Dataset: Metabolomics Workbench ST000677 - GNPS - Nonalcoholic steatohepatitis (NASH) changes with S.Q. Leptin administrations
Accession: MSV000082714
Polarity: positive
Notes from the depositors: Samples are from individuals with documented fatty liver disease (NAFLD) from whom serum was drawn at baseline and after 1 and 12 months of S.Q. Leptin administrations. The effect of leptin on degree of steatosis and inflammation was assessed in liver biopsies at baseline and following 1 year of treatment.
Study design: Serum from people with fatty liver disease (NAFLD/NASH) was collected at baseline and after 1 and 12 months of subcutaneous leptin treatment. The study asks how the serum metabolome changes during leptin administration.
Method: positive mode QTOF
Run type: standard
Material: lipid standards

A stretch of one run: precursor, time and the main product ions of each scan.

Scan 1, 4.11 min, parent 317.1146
59.065 = 1
98.978 = 2
112.077 = 1
128.953 = 5
161.134 = 1
196.915 = 1
209.028 = 1
233.976 = 1
256.938 = 1
256.966 = 22
256.992 = 2
257.151 = 1
257.255 = 2
257.968 = 2
282.240 = 2
298.880 = 1
299.137 = 1
299.154 = 2
300.261 = 1
317.116 = 100

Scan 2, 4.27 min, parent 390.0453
88.114 = 7
111.091 = 5
128.955 = 8
129.056 = 11
149.024 = 45
149.040 = 6
167.033 = 19
269.869 = 4
279.172 = 16
329.897 = 13
345.911 = 5
348.987 = 14
349.060 = 100
355.069 = 23
355.242 = 5
355.276 = 23
371.891 = 19
373.173 = 19
373.328 = 42

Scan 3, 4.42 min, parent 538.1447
207.032 = 38
209.009 = 2
223.064 = 100
225.042 = 3
281.051 = 86
283.046 = 3
297.083 = 12
299.062 = 18
415.029 = 4
503.107 = 9
521.120 = 50
538.147 = 56

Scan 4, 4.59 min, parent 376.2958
71.087 = 3
83.093 = 2
86.097 = 1
88.111 = 1
97.065 = 1
97.074 = 1
109.102 = 1
137.098 = 2
256.964 = 27
267.267 = 8
316.015 = 2
316.899 = 7
331.927 = 1
341.216 = 17
341.249 = 4
341.304 = 36
359.144 = 1
359.200 = 6
359.243 = 1
359.315 = 19
359.336 = 4
376.300 = 100

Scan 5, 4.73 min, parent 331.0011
59.065 = 9
88.110 = 7
91.055 = 73
92.057 = 31
98.985 = 47
128.951 = 10
131.088 = 5
149.023 = 80
150.026 = 56
174.988 = 9
174.997 = 5
176.989 = 20
205.084 = 22
206.088 = 22
210.988 = 5
211.037 = 5
245.226 = 6
252.997 = 16
253.010 = 6
255.000 = 11
257.242 = 5
262.987 = 15
270.990 = 12
271.086 = 6
271.116 = 4
272.927 = 4
277.211 = 7
296.262 = 8
301.173 = 21
312.952 = 6
313.155 = 25
313.270 = 7
313.289 = 8
314.148 = 100
315.194 = 9
331.000 = 70

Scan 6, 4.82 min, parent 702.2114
147.065 = 1
149.044 = 1
207.032 = 2
223.064 = 10
266.999 = 7
281.052 = 12
297.083 = 7
315.095 = 2
341.017 = 18
355.071 = 44
371.101 = 49
429.089 = 31
445.119 = 36
463.133 = 2
503.103 = 1
519.141 = 3
651.144 = 2
667.176 = 12
685.187 = 2
699.992 = 1
702.211 = 100

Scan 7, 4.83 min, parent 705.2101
223.065 = 4
224.067 = 2
225.058 = 1
267.000 = 2
268.002 = 2
269.000 = 2
281.051 = 3
282.051 = 5
283.051 = 4
297.087 = 2
298.086 = 2
316.099 = 2
341.019 = 4
342.020 = 4
343.018 = 4
344.020 = 3
355.070 = 7
356.070 = 12
357.068 = 15
358.069 = 12
371.101 = 7
372.105 = 12
373.103 = 11
374.100 = 11
429.094 = 4
430.089 = 8
431.091 = 10
432.089 = 14
445.119 = 2
446.119 = 8
447.119 = 8
448.120 = 13
654.126 = 1
670.175 = 12
688.179 = 1
705.213 = 100

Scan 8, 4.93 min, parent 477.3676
59.063 = 34
86.072 = 1
88.115 = 1
416.919 = 1
460.288 = 6
477.369 = 100

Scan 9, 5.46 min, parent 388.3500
57.071 = 2
71.085 = 3
83.051 = 2
88.113 = 4
89.062 = 3
101.060 = 7
111.044 = 13
129.055 = 44
133.088 = 5
147.064 = 15
177.111 = 3
241.183 = 13
259.189 = 16
328.081 = 6
328.102 = 2
353.237 = 2
371.094 = 4
371.161 = 3
371.226 = 29
371.252 = 6
371.315 = 95
388.355 = 100

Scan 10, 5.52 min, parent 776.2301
147.065 = 1
207.032 = 1
221.084 = 1
223.063 = 5
266.999 = 4
281.051 = 13
297.082 = 5
341.018 = 11
355.070 = 31
371.101 = 34
389.112 = 2
415.036 = 2
429.087 = 18
445.120 = 19
503.107 = 12
519.139 = 5
725.165 = 1
741.194 = 15
776.232 = 100

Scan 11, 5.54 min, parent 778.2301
223.064 = 3
225.062 = 1
267.000 = 2
268.996 = 1
281.052 = 6
282.053 = 2
283.050 = 3
297.082 = 2
298.082 = 1
299.078 = 1
341.020 = 4
342.019 = 2
343.016 = 4
355.070 = 11
356.073 = 6
357.069 = 11
371.102 = 13
372.103 = 7
373.099 = 12
389.106 = 1
391.111 = 1
417.036 = 1
429.091 = 5
430.090 = 4
431.089 = 8
445.119 = 5
446.123 = 4
447.120 = 9
503.108 = 3
504.110 = 2
505.106 = 7
519.145 = 1
521.136 = 2
727.161 = 1
743.193 = 15
778.233 = 100

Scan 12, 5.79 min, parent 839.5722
449.362 = 6
579.533 = 100
822.545 = 13
839.573 = 25

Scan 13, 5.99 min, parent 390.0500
88.112 = 7
111.090 = 24
128.951 = 2
149.023 = 33
329.891 = 4
329.982 = 16
349.003 = 8
349.057 = 100
355.072 = 41
355.249 = 29
355.294 = 21

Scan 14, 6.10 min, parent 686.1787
149.022 = 4
207.033 = 3
223.062 = 8
266.999 = 7
279.159 = 5
281.051 = 17
297.082 = 8
341.018 = 3
355.070 = 65
371.101 = 57
373.080 = 4
391.284 = 15
429.086 = 9
447.099 = 2
669.152 = 3
686.182 = 100

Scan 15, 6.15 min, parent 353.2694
74.098 = 39
75.101 = 8
86.097 = 2
128.954 = 2
232.915 = 5
290.950 = 12
292.977 = 3
336.326 = 2
353.267 = 100

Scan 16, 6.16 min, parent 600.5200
139.111 = 3
149.102 = 2
151.115 = 3
155.106 = 3
163.110 = 3
165.126 = 3
167.104 = 4
169.120 = 2
185.111 = 2
197.154 = 4
199.125 = 5
217.145 = 5
241.193 = 3
259.213 = 4
277.217 = 40
295.228 = 49
309.244 = 56
327.252 = 49
439.389 = 3
565.500 = 12
583.494 = 100
600.526 = 65

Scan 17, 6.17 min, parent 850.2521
207.031 = 1
221.084 = 1
223.063 = 3
267.000 = 3
281.052 = 8
297.084 = 3
341.018 = 9
355.071 = 35
371.102 = 29
389.114 = 1
415.039 = 1
429.089 = 14
445.119 = 19
463.131 = 1
503.108 = 5
519.138 = 3
577.126 = 3
593.156 = 1
799.184 = 1
815.215 = 17
850.251 = 100

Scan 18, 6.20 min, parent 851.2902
207.030 = 3
221.085 = 4
223.063 = 10
224.065 = 4
267.000 = 10
267.999 = 4
281.050 = 24
282.050 = 13
297.082 = 9
298.086 = 6
341.019 = 23
342.019 = 17
355.069 = 100
356.070 = 73
371.102 = 73
372.101 = 59
389.116 = 3
415.033 = 4
416.031 = 4
429.088 = 29
430.091 = 33
445.120 = 39
446.122 = 45
503.110 = 9
504.111 = 14
519.141 = 7
520.140 = 10
577.127 = 4
578.129 = 10
594.155 = 4
816.213 = 77

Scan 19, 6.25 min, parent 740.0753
146.981 = 2
556.503 = 70
557.508 = 32
680.496 = 100
681.499 = 75
740.071 = 15

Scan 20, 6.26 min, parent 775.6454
184.073 = 21
717.587 = 100
775.641 = 19

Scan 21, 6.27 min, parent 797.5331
262.048 = 10
263.047 = 5
264.049 = 9
556.480 = 1
580.518 = 1
580.545 = 2
581.580 = 1
680.480 = 2
680.503 = 9
739.573 = 33
797.542 = 100

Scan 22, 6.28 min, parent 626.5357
139.111 = 2
185.117 = 6
197.167 = 2
217.144 = 2
225.147 = 4
259.202 = 6
277.220 = 22
277.246 = 11
291.243 = 4
295.230 = 55
309.243 = 52
327.249 = 35
591.485 = 8
609.485 = 18
609.521 = 79
626.529 = 100

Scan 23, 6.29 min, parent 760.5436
88.112 = 3
184.076 = 6
535.534 = 2
579.537 = 40
579.564 = 5
580.544 = 28
581.549 = 5
717.029 = 18
760.540 = 100

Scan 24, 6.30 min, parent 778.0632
184.071 = 23
185.077 = 8
186.083 = 5
556.500 = 4
579.531 = 10
579.549 = 6
580.544 = 2
701.588 = 4
718.562 = 6
718.592 = 8
718.633 = 2
719.598 = 100
720.579 = 5
720.608 = 12
739.589 = 8
740.559 = 3
740.593 = 5
748.066 = 3
778.069 = 6

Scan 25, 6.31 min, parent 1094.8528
1094.701 = 10
1094.848 = 100
1094.909 = 4
1094.977 = 4
1095.348 = 35

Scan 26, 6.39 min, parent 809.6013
59.063 = 3
579.533 = 1
721.467 = 1
722.479 = 12
809.599 = 100

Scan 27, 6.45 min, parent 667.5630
59.063 = 9
88.112 = 4
301.135 = 1
667.563 = 100

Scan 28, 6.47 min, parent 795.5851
579.535 = 100
778.561 = 18
795.586 = 16

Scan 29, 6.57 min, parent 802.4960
223.973 = 2
445.203 = 15
463.206 = 2
532.237 = 22
579.536 = 1
715.456 = 46
802.492 = 100

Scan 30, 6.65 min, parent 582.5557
59.061 = 4
191.106 = 4
239.081 = 6
253.106 = 6
295.150 = 9
301.147 = 17
302.126 = 5
302.146 = 29
303.144 = 20
304.144 = 3
304.152 = 6
491.394 = 37
494.915 = 4
519.481 = 5
565.454 = 32
565.515 = 7
582.548 = 100

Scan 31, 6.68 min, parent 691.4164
301.141 = 29
413.266 = 100
691.418 = 33

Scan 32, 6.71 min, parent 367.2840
88.113 = 100
89.116 = 33
280.099 = 3
322.312 = 7

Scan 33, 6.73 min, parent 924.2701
207.032 = 1
221.083 = 1
223.063 = 2
266.998 = 2
281.052 = 5
297.082 = 2
341.018 = 7
355.070 = 22
371.101 = 24
415.036 = 1
429.089 = 21
445.120 = 16
463.134 = 1
503.109 = 3
519.138 = 4
577.127 = 1
593.154 = 1
651.146 = 1
667.176 = 1
873.208 = 1
889.235 = 16
921.316 = 1
924.270 = 100

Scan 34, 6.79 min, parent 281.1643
121.028 = 3
122.031 = 4
123.033 = 3
149.023 = 56
150.026 = 89
151.028 = 100
206.091 = 8
207.091 = 22
281.163 = 27

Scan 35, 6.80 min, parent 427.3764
105.031 = 13
128.953 = 5
139.109 = 30
185.120 = 100
195.102 = 3
203.122 = 12
262.980 = 21
297.245 = 50
315.260 = 40
324.318 = 8
341.152 = 16
344.984 = 23
367.004 = 17
383.168 = 21
383.187 = 13
409.367 = 31
410.395 = 48

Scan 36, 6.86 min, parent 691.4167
301.141 = 31
413.266 = 100
691.417 = 33

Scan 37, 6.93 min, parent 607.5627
383.139 = 1
439.206 = 1
495.264 = 1
551.318 = 3
590.480 = 1
605.613 = 1
607.566 = 100

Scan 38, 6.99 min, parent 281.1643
121.029 = 3
122.032 = 3
123.034 = 3
149.023 = 55
150.026 = 81
151.028 = 100
205.086 = 4
206.089 = 9
207.091 = 20
281.165 = 28

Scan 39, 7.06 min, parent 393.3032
57.072 = 3
71.087 = 5
72.091 = 3
113.131 = 5
114.133 = 3
149.023 = 100
150.027 = 95
151.029 = 56
167.035 = 11
168.037 = 16
169.039 = 10
263.155 = 4
279.155 = 3
280.163 = 10
281.164 = 13

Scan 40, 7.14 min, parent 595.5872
59.061 = 8
175.152 = 3
245.226 = 2
264.272 = 39
265.265 = 16
281.253 = 2
313.264 = 9
317.113 = 33
317.208 = 4
326.283 = 7
517.529 = 12
535.193 = 4
535.520 = 30
537.523 = 7
553.531 = 4
577.519 = 38
577.549 = 20
578.520 = 27
578.540 = 2
595.581 = 100
